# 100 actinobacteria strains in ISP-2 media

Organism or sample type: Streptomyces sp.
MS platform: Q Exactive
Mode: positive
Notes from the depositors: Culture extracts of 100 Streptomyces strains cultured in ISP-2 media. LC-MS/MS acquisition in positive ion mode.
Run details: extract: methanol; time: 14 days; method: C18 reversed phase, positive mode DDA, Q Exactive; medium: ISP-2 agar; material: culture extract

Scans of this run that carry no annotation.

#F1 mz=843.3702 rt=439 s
	843.371:65
	723.348:2
	698.300:3
	434.060:9
	433.057:100
	415.046:15
	411.322:4
	388.053:3
	387.075:2
	387.051:46
	237.110:2
	145.097:3
	137.096:2
	127.087:2
	123.080:4
	123.042:4
	115.075:3

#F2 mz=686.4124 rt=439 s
	686.412:12
	558.317:3
	365.154:9
	364.150:100
	346.140:14
	341.280:3
	336.155:2
	324.273:7
	323.269:62
	318.145:16
	305.259:15
	207.076:4
	195.174:12
	155.081:19
	130.106:2
	129.102:74
	112.076:22

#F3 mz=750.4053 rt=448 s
	750.405:100
	721.398:1
	720.394:4
	403.131:2
	402.127:20
	386.133:1
	372.270:3
	372.118:1
	371.267:29
	356.109:1
	230.042:2
	167.079:1
	129.102:1
	123.080:1
	123.042:1
	113.060:1
	111.080:1

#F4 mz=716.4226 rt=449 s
	716.422:14
	588.328:7
	381.148:8
	380.145:100
	364.150:3
	362.135:13
	355.295:5
	352.150:10
	338.288:8
	337.285:73
	334.140:9
	319.274:18
	209.190:13
	208.061:2
	207.076:2
	155.081:21
	130.106:2
	129.102:91
	128.071:16
	100.076:6

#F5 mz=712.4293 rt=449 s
	712.428:11
	584.334:2
	367.296:3
	365.154:8
	364.150:100
	350.288:6
	349.285:47
	346.140:14
	331.274:11
	318.145:17
	221.190:5
	207.076:5
	203.179:3
	155.081:14
	129.102:84
	123.117:2
	112.076:20
	109.101:3

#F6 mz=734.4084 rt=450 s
	734.410:100
	705.405:1
	704.399:4
	594.553:1
	593.551:9
	579.536:1
	579.498:2
	387.136:3
	386.132:31
	372.270:3
	371.267:23
	356.121:2
	355.294:1
	230.042:1
	151.084:5
	129.102:1
	123.117:1
	123.080:2
	123.042:1
	113.060:1
	109.065:1
	101.060:1

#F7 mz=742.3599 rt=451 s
	742.360:77
	714.365:3
	405.107:9
	404.103:100
	386.093:4
	358.098:26
	339.264:8
	145.097:5
	100.076:2

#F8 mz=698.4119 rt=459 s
	665.390:5
	367.295:4
	350.288:5
	350.135:34
	349.285:51
	332.124:7
	331.274:9
	317.113:13
	299.103:3
	271.107:8
	221.190:4
	208.061:13
	207.076:8
	155.081:16
	137.057:3
	130.105:4
	129.102:100
	128.071:4
	123.080:5
	123.041:3
	111.080:3
	109.101:3

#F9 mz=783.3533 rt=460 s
	783.352:48
	445.057:9
	434.060:12
	433.057:100
	418.069:13
	416.054:6
	415.046:13
	400.059:3
	399.052:5
	388.054:6
	387.051:51
	372.063:5
	371.057:3
	370.049:2
	351.301:9
	333.290:3
	155.082:4
	129.102:15
	123.081:4
	123.042:2

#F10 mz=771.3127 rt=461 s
	771.314:28
	434.059:11
	433.057:100
	415.046:9
	388.054:5
	387.051:53
	339.264:4
	145.097:4

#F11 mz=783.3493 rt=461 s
	783.352:47
	445.057:2
	434.060:7
	433.057:100
	418.070:12
	416.053:7
	415.046:14
	399.052:2
	388.054:6
	387.051:54
	372.065:4
	371.056:2
	370.049:2
	351.301:13
	333.291:3
	155.082:6
	129.102:16
	123.081:3

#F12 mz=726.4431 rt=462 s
	726.444:10
	598.349:2
	381.312:3
	365.154:7
	364.304:5
	364.150:100
	363.301:48
	346.140:13
	345.290:9
	336.155:3
	318.145:15
	235.206:6
	207.211:2
	207.076:4
	155.082:13
	129.102:80
	112.076:20
	109.101:2

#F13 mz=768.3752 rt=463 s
	768.376:77
	740.381:3
	405.107:9
	404.103:100
	386.093:4
	365.280:6
	358.098:26
	145.097:5
	100.076:2

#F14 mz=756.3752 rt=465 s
	756.376:81
	728.380:2
	405.107:8
	404.103:100
	393.311:6
	386.093:5
	364.150:19
	358.098:25
	353.280:8
	346.140:2
	318.145:3
	171.076:3
	145.097:15
	112.076:4
	100.076:6

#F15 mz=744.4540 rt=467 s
	744.454:13
	616.359:4
	383.327:3
	381.311:5
	381.149:8
	380.145:92
	366.319:7
	365.316:55
	364.150:14
	362.135:11
	352.150:10
	347.306:14
	334.140:4
	237.221:5
	219.211:3
	155.082:16
	145.097:7
	130.105:3
	129.102:100
	128.071:15
	112.076:3
	100.076:9

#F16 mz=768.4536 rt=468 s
	768.451:10
	640.359:4
	405.106:4
	404.103:38
	390.319:7
	389.316:43
	381.148:10
	380.145:100
	371.306:10
	364.151:5
	362.135:10
	358.098:12
	352.150:10
	334.140:7
	261.221:8
	233.226:5
	155.081:20
	145.097:4
	135.117:4
	129.102:91
	128.071:16
	100.076:9

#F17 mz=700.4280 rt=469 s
	700.429:3
	667.406:4
	369.311:5
	352.304:8
	351.301:59
	351.138:3
	350.135:36
	337.140:3
	333.290:17
	332.124:12
	317.113:15
	299.103:4
	271.108:6
	223.206:11
	208.061:17
	207.077:8
	162.055:4
	155.082:22
	130.105:2
	129.102:100
	128.071:4
	123.042:4

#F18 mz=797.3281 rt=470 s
	797.329:32
	445.056:2
	434.060:8
	433.057:100
	415.046:10
	388.055:4
	387.051:50
	365.280:3
	145.097:4

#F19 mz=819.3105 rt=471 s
	819.311:100
	801.305:2
	773.304:1
	746.293:1
	745.286:1
	496.066:1
	456.042:1
	455.039:20
	438.036:1
	437.029:1
	411.049:1
	410.042:1
	409.034:1
	405.273:1
	388.266:1
	387.262:6
	371.267:4
	369.252:2
	356.044:1
	137.057:1
	123.080:1
	123.042:1

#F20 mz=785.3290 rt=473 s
	785.329:30
	434.060:8
	433.057:100
	415.046:9
	388.054:4
	387.051:51
	353.280:4
	145.097:3

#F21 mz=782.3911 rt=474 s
	782.392:79
	754.399:2
	433.056:2
	431.062:5
	405.107:8
	404.103:100
	386.093:4
	385.056:3
	379.296:6
	358.098:26
	145.097:5
	100.076:3

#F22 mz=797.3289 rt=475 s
	797.329:27
	434.059:9
	433.057:100
	415.046:9
	388.054:4
	387.051:52
	365.280:3
	145.097:3
	100.076:2

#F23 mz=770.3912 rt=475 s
	770.391:78
	742.396:3
	405.106:8
	404.103:100
	386.093:4
	367.295:7
	358.098:25
	145.097:5
	100.076:2

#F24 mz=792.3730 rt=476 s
	792.374:100
	467.112:1
	444.096:1
	427.089:1
	426.085:15
	398.091:1
	389.278:3
	380.080:1

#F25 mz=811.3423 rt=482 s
	811.343:35
	446.059:2
	445.057:28
	434.060:8
	433.057:100
	427.046:4
	415.046:10
	399.051:16
	388.054:4
	387.051:50
	379.296:3
	145.097:3
	127.087:3

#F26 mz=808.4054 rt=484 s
	808.408:76
	780.414:3
	431.062:11
	405.312:4
	405.106:6
	404.103:100
	386.093:4
	385.056:6
	358.098:26
	145.097:4
	123.042:2
	100.076:3

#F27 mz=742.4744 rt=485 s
	742.475:10
	397.343:2
	380.335:7
	379.332:53
	365.154:10
	364.150:100
	361.321:12
	346.140:14
	318.145:15
	251.237:11
	207.076:4
	155.082:16
	129.102:70
	112.076:20

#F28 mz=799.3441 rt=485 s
	799.345:30
	434.060:8
	433.057:100
	415.046:10
	388.054:4
	387.051:48
	367.296:4
	145.097:3

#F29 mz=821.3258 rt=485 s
	821.327:100
	803.318:2
	775.321:1
	706.263:1
	456.041:2
	455.039:17
	438.035:1
	437.028:1
	411.049:1
	410.041:1
	409.031:1
	407.288:1
	394.045:1
	391.294:1
	389.277:4
	373.283:4
	371.267:1
	356.042:1

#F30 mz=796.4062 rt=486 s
	796.407:77
	768.412:3
	431.061:9
	405.106:7
	404.103:100
	393.311:6
	386.093:4
	385.056:4
	358.098:27
	145.097:5
	100.076:3
